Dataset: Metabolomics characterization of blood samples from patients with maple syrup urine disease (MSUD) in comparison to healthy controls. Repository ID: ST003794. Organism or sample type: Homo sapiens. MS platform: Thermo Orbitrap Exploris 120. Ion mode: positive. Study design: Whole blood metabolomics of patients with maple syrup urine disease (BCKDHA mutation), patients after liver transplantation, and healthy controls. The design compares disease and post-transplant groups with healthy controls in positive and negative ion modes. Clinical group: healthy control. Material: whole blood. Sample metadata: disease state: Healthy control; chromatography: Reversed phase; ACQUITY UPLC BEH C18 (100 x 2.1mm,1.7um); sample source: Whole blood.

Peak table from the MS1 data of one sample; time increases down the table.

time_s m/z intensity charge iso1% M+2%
114 472.3269 1.3e5 - - -
114 375.2137 1.2e5 - - -
114 527.2948 9.5e4 - - -
114 464.2416 3.4e5 2 46 -
114 330.2639 2.7e5 - - -
114 251.1279 2.6e5 - - -
114 371.3268 2.2e5 - - -
114 225.1849 1.3e5 - - -
115 297.1333 1.9e5 - - -
115 400.3057 1.5e5 - - -
115 388.3939 1.3e5 - - -
115 547.3101 1.3e5 - - -
115 241.8838 1.2e5 - - -
115 314.2406 1.1e5 - - -
115 569.3223 4.9e5 2 56 -
115 99.0137 4.8e5 - - -
115 568.8166 4.1e5 - - -
115 327.0081 2.5e5 - - -
115 329.0052 2.2e5 - - -
115 540.3193 1.9e5 - - -
115 547.2914 1.8e5 - - -
115 349.2371 1.7e5 - - -
115 581.8241 1.4e5 - - -
115 362.2175 1.2e5 - - -
115 469.1623 1.2e5 - - -
115 235.1330 3.2e5 - - -
115 539.3119 2.0e5 2 52 -
115 431.2065 2.0e5 - - -
115 112.5196 2.0e5 - - -
115 446.2748 1.2e5 - - -
115 583.8403 1.1e5 - - -
115 339.2164 1.0e5 - - -
115 499.2630 9.5e4 - - -
115 154.9669 9.5e4 - - -
116 456.4049 4.2e5 1 29 -
116 311.1853 3.9e5 - - -
116 460.2897 1.5e5 - - -
116 155.9923 1.5e5 - - -
116 398.2900 1.4e5 - - -
116 767.4349 1.3e5 - - -
116 453.1884 1.2e5 - - -
116 560.8190 1.2e5 - - -
116 552.3018 1.2e5 - - -
116 224.9884 1.0e5 - - -
116 574.8672 2.0e5 - - -
116 576.8140 1.8e5 - - -
116 541.3102 1.5e5 - - -
116 553.3100 1.1e5 - - -
116 285.2061 1.1e5 - - -
116 549.3208 9.1e5 - - -
116 300.2533 1.8e5 - - -
116 483.2490 1.5e5 - - -
116 482.2068 1.5e5 - - -
116 580.3151 1.5e5 - - -
116 590.3280 1.0e5 - - -
116 288.1593 9.7e4 - - -
116 409.1751 8.3e5 1 25 -
116 404.2197 8.3e5 1 28 -
116 109.5219 4.2e5 - - -
116 262.0864 3.2e5 - - -
116 582.3305 2.5e5 2 69 -
116 790.5597 2.4e5 - - -
116 201.1849 2.3e5 - - -
116 581.3223 1.6e5 - - -
116 485.2650 1.5e5 - - -
116 559.3096 1.5e5 - - -
116 249.2060 1.3e5 - - -
116 398.2472 1.3e5 - - -
116 498.2730 1.3e5 - - -
116 823.3800 1.2e5 - - -
116 518.2879 1.1e5 - - -
116 177.1274 9.9e4 - - -
116 486.3428 9.8e4 - - -
116 386.3266 9.6e4 - - -
116 449.2180 9.5e4 - - -
117 425.1491 7.4e5 1 25 -
117 295.1904 4.3e5 - - -
117 510.2383 2.9e5 - - -
117 276.0955 1.9e5 - - -
117 576.3124 1.8e5 - - -
117 282.5995 1.8e5 - - -
117 465.1802 1.7e5 - - -
117 112.5196 1.6e5 - - -
117 846.4421 1.5e5 1 49 -
117 808.5697 1.4e5 - - -
117 471.2316 1.1e5 - - -
117 344.1969 1.1e5 - - -
117 308.0911 6.7e5 - - -
117 561.3252 5.8e5 2 74 -
117 90.0084 2.0e5 - - -
117 540.2489 1.4e5 - - -
117 284.3311 9.7e4 - - -
117 179.1066 7.3e5 - - -
117 282.9104 5.1e5 - - -
117 575.3684 1.6e5 - - -
117 575.2767 2.6e5 1 39 -
117 549.8211 2.3e5 2 43 -
117 397.2009 1.8e5 - - -
117 299.1489 9.6e4 - - -
118 235.0690 4.1e5 2 27 -
118 368.4251 3.4e5 - - -
118 484.4363 2.2e5 - - -
118 456.1685 2.0e5 - - -
118 356.2796 1.8e5 - - -
118 135.0806 1.8e5 - - -
118 255.1955 1.5e5 - - -
118 839.3534 1.1e5 - - -
118 562.3332 6.5e5 - - -
118 255.5822 6.3e5 - - -
118 488.3008 2.8e5 - - -
118 867.3720 2.7e5 - - -
118 560.3175 2.2e5 - - -
118 328.2482 1.7e5 - - -
118 480.1913 1.2e5 - - -
118 553.3280 1.1e5 - - -
118 329.1496 1.1e5 - - -
118 542.3240 7.1e5 1 42 -
118 172.9563 2.6e5 - - -
118 515.1364 2.0e5 - - -
118 295.1176 1.5e5 - - -
118 508.2226 1.5e5 - - -
118 351.2528 1.3e5 - - -
118 269.2111 1.1e5 - - -
118 484.3272 1.1e5 - - -
118 314.2326 1.0e5 - - -
118 492.2729 1.0e5 - - -
118 237.1849 9.9e4 - - -
118 445.2463 3.4e5 - - -
118 500.2772 2.9e5 1 36 -
118 851.3984 2.7e5 1 50 -
118 191.1430 2.3e5 - - -
118 788.5443 1.8e5 1 49 -
118 310.1620 1.2e5 - - -
118 818.5909 1.2e5 - - -
118 119.0849 1.1e5 - - -
118 463.1643 1.1e5 - - -
118 526.3757 1.1e5 - - -
118 383.8536 1.1e5 - - -
118 354.2639 9.8e4 - - -
119 413.2875 5.0e5 1 17 -
119 281.1383 4.7e5 - - -
119 458.2539 3.5e5 1 25 -
119 335.2194 2.6e5 - - -
119 429.2611 1.9e5 - - -
119 256.0839 1.9e5 - - -
119 378.2123 1.6e5 - - -
119 355.2842 1.3e5 - - -
119 402.3214 1.1e5 - - -
119 650.4399 1.0e5 - - -
119 256.2271 1.0e5 - - -
119 256.5824 9.6e4 - - -
119 312.1594 7.7e5 - - -
119 386.2901 2.3e5 - - -
119 373.2949 2.3e5 - - -
119 391.3056 1.8e5 - - -
119 575.7785 1.7e5 - - -
119 546.3534 1.4e5 - - -
119 351.1933 1.4e5 - - -
119 442.3163 1.3e5 - - -
119 298.6253 1.1e5 - - -
119 432.2955 1.0e5 - - -
119 525.3747 3.6e5 - - -
119 541.3279 2.5e5 - - -
119 337.1047 1.1e5 - - -
119 470.3476 9.6e4 - - -
120 406.2436 1.9e5 - - -
120 456.3321 1.3e5 - - -
120 538.4832 1.3e5 - - -
120 344.1138 1.2e5 - - -
120 286.6253 1.0e5 - - -
120 328.2846 9.9e4 - - -
120 408.3319 9.4e4 - - -
120 518.3241 7.1e5 1 36 -
120 512.4676 3.4e5 1 36 -
120 313.1627 1.5e5 - - -
120 329.0447 1.2e5 - - -
120 227.2006 1.2e5 - - -
120 283.2632 9.6e4 - - -
120 524.3713 1.3e6 - - -
120 414.3214 2.3e5 - - -
120 358.2952 2.1e5 - - -
120 391.2452 1.5e5 - - -
120 476.2770 1.3e5 - - -
120 472.3633 1.1e5 - - -
120 630.4792 1.0e5 - - -
120 426.3215 9.7e4 - - -
120 302.2326 9.6e4 - - -
120 167.0703 5.7e5 - - -
120 562.8349 3.8e5 2 46 -
120 541.8294 2.0e5 - - -
120 267.0758 1.8e5 - - -
120 282.1308 1.8e5 - - -
120 314.2690 1.5e5 - - -
120 405.2039 1.4e5 - - -
120 443.0356 1.4e5 - - -
120 325.2374 1.2e5 - - -
120 114.0664 1.1e5 - - -
120 506.2641 1.1e5 - - -
121 90.0084 2.2e5 - - -
121 730.5387 1.1e5 - - -
